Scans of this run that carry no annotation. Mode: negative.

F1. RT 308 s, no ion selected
452.1:130 480.5:150 540.2:999

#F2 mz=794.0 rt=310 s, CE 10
299.2:999 300.3:61 374.9:42 403.0:44 419.9:45 468.0:41 480.2:155 494.1:67 605.9:41 713.9:67 748.2:64 773.8:83 793.9:53

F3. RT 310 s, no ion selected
452.2:72 480.3:116 540.4:999

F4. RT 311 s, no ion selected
319.9:85 398.6:45 452.2:127 473.1:63 480.3:154 540.4:999

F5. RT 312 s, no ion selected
316.5:99 359.0:61 424.5:49 452.5:250 480.3:302 540.2:999 617.5:42

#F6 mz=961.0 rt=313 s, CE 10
299.3:999 306.2:238 323.0:333 329.0:301 367.2:238 380.9:159 395.0:159 454.9:190 484.9:190 486.9:238 496.9:396 509.0:190 514.9:254 521.0:238 532.9:238 536.9:476 545.0:238 584.8:190 589.0:254 593.0:428 599.0:238 626.9:222 643.3:238 672.9:380 682.9:460 696.9:285 738.8:285 960.9:333

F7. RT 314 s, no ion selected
321.3:217 343.3:50 358.9:97 366.3:40 372.3:47 378.8:130 393.0:40 398.7:40 452.3:107 480.3:511 531.4:43 536.2:53 540.5:999 653.0:60

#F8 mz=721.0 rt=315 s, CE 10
377.2:136 386.0:150 389.0:141 406.9:160 408.9:160 416.9:165 427.0:136 429.0:184 438.9:257 450.9:160 455.0:155 459.0:189 468.9:165 470.8:213 477.0:233 492.9:170 514.9:179 534.9:150 536.9:276 540.9:189 557.0:247 600.9:179 636.9:150 640.9:364 660.9:446 680.9:514 700.9:553 720.9:999

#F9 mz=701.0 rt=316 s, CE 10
316.9:44 335.2:41 347.2:327 353.0:45 395.2:214 429.0:52 437.2:818 444.9:52 447.0:45 449.2:327 453.0:68 467.0:47 476.9:72 496.9:54 536.9:48 541.0:44 580.9:42 601.0:65 640.9:106 655.3:999 656.0:72 660.8:72 680.9:50 700.9:137

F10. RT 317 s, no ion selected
359.0:155 363.0:42 385.9:71 452.0:201 480.4:325 496.0:42 532.1:205 540.3:999 555.3:64 592.0:53 777.5:85 810.2:53

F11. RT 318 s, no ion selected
305.0:60 321.9:110 340.0:80 342.0:60 358.5:130 395.2:45 402.3:161 409.3:141 444.7:80 452.8:80 461.1:196 475.0:45 480.1:40 540.4:999

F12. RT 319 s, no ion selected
339.2:54 359.1:109 372.0:58 394.5:77 480.3:199 540.5:999

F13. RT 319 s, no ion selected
319.8:205 339.1:70 342.8:128 359.0:230 364.0:70 371.0:77 377.1:115 399.0:109 402.8:51 424.6:77 451.8:77 480.4:250 540.3:999 664.9:51

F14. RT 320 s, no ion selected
324.0:42 342.7:213 358.6:202 368.2:106 380.0:42 385.5:85 401.1:276 404.9:191 411.0:128 444.5:149 451.0:64 480.1:574 488.0:181 531.1:64 540.3:999 635.2:85 665.8:42 722.0:159 778.2:42

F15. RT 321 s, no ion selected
302.4:146 351.0:122 363.3:114 368.7:114 399.0:73 420.8:122 431.1:97 447.4:268 452.4:57 480.3:284 492.6:41 514.2:122 532.1:162 540.4:999 560.6:49 589.0:97 628.0:73

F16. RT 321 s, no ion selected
339.3:484 344.6:61 387.1:454 399.5:151 402.7:50 406.0:81 419.6:101 444.0:182 452.2:50 473.0:91 480.3:343 490.4:121 532.4:131 540.1:999 614.0:40 635.2:40 647.0:91 691.7:192 777.4:61

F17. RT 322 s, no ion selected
302.0:121 331.6:182 341.1:620 359.7:515 383.3:136 389.7:333 406.9:91 418.0:121 444.1:439 452.2:106 480.4:696 497.2:121 523.0:272 532.0:121 540.4:999 601.1:454

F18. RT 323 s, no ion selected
304.0:129 323.6:72 339.0:388 351.0:151 358.6:50 400.0:86 422.4:288 444.2:374 480.4:108 528.0:108 540.1:999 663.4:72 688.0:108 747.2:129 750.4:57 778.3:129 952.0:57

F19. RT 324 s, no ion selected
321.0:120 334.0:180 339.4:96 378.3:72 387.7:84 413.1:96 419.2:169 479.8:241 501.6:60 530.8:54 540.2:999 619.1:72

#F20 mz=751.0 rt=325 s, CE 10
311.0:207 333.0:207 343.0:266 369.0:281 410.2:207 419.0:259 430.9:207 434.9:311 442.9:289 446.9:281 462.9:259 470.9:244 482.9:229 509.0:222 513.0:222 526.9:385 546.9:525 564.9:237 567.0:437 586.9:259 602.9:222 630.9:303 645.0:215 650.9:252 690.9:303 710.9:533 730.8:429 750.9:999

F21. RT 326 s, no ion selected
320.6:433 326.8:333 334.2:966 342.8:166 354.8:333 360.0:666 390.3:466 398.4:666 406.2:733 418.6:300 430.7:200 443.2:333 452.7:100 480.2:433 490.4:200 532.7:400 540.3:999 664.0:533 753.2:500

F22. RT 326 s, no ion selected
304.3:233 313.1:100 319.3:466 340.6:166 358.4:466 378.7:133 388.6:100 398.0:183 406.6:100 419.1:566 452.3:50 469.2:250 480.2:117 490.8:300 499.2:67 512.7:233 540.3:999 664.3:200 678.4:100 728.5:216

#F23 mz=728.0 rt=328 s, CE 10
300.1:180 313.0:240 339.1:230 371.0:320 388.0:175 391.0:500 411.0:350 430.9:240 433.9:165 455.0:210 456.0:270 464.0:220 474.9:210 503.9:220 523.9:215 539.9:195 543.9:185 547.9:200 563.9:160 607.9:235 647.9:340 649.9:180 664.0:170 667.9:185 682.1:295 707.9:559 709.9:165 727.9:999

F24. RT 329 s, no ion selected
322.4:118 339.0:717 354.5:47 359.0:529 367.4:71 378.7:71 386.0:94 438.0:47 445.2:423 451.2:59 471.6:294 481.6:118 492.4:153 516.0:106 532.3:141 540.5:999 576.0:106 595.5:47 664.9:71 780.2:118 804.8:47

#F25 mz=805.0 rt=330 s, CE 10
332.9:309 367.0:353 383.0:646 410.9:602 424.9:397 429.0:397 456.9:382 459.0:353 466.9:367 469.0:485 472.9:338 483.0:426 500.9:602 508.9:367 516.9:779 528.9:382 539.0:838 540.9:382 579.0:485 599.0:323 600.8:529 620.9:529 624.9:632 640.9:323 724.9:999 764.9:588 785.1:353 804.8:925

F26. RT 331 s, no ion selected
304.3:368 320.7:946 358.6:175 370.7:105 379.5:421 389.4:105 400.6:105 405.6:175 421.5:789 445.0:245 472.3:53 500.7:53 513.2:315 532.2:158 540.7:999 583.8:88

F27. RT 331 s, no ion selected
321.4:70 339.1:46 347.3:108 358.3:139 383.0:62 398.2:170 403.6:77 419.6:178 428.2:70 444.2:85 453.0:163 480.8:124 485.2:77 540.1:999 778.5:46

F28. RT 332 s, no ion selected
301.2:122 321.1:146 326.0:73 342.8:231 358.7:634 379.0:73 382.6:73 389.2:97 400.9:171 418.8:49 455.0:110 480.3:512 487.6:122 512.2:49 531.3:158 540.4:999 574.0:110 770.4:73 776.4:73

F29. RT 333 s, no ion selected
302.0:102 314.2:102 322.0:410 341.4:640 356.0:102 359.7:717 390.0:102 398.9:333 416.0:102 423.0:102 432.2:230 441.0:461 448.8:205 480.6:307 540.6:999 716.3:77 751.5:51

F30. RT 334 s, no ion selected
321.3:253 335.1:373 343.0:89 351.4:89 358.2:268 374.0:119 380.5:60 387.3:298 392.0:60 401.1:865 404.2:89 414.2:209 452.3:89 461.4:179 480.2:686 488.4:149 540.8:999 553.6:89 604.8:134 677.3:45 714.0:60 743.7:432

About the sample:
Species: Mus musculus
MS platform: ABI Sciex 5500 QTrap
Material: embryonic eye lens
Time: embryonic day 18.5
Method: precursor scan 255, negative mode, C18
Genotype: wild type
This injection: chromatography: Reversed phase; Thermo Accucore C18 (100 x 4.6mm, 2um); sample source: Eye lens tissue
Data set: Deficiency in glutathione peroxidase 4 (GPX4) results in abnormal lens development and newborn cataract
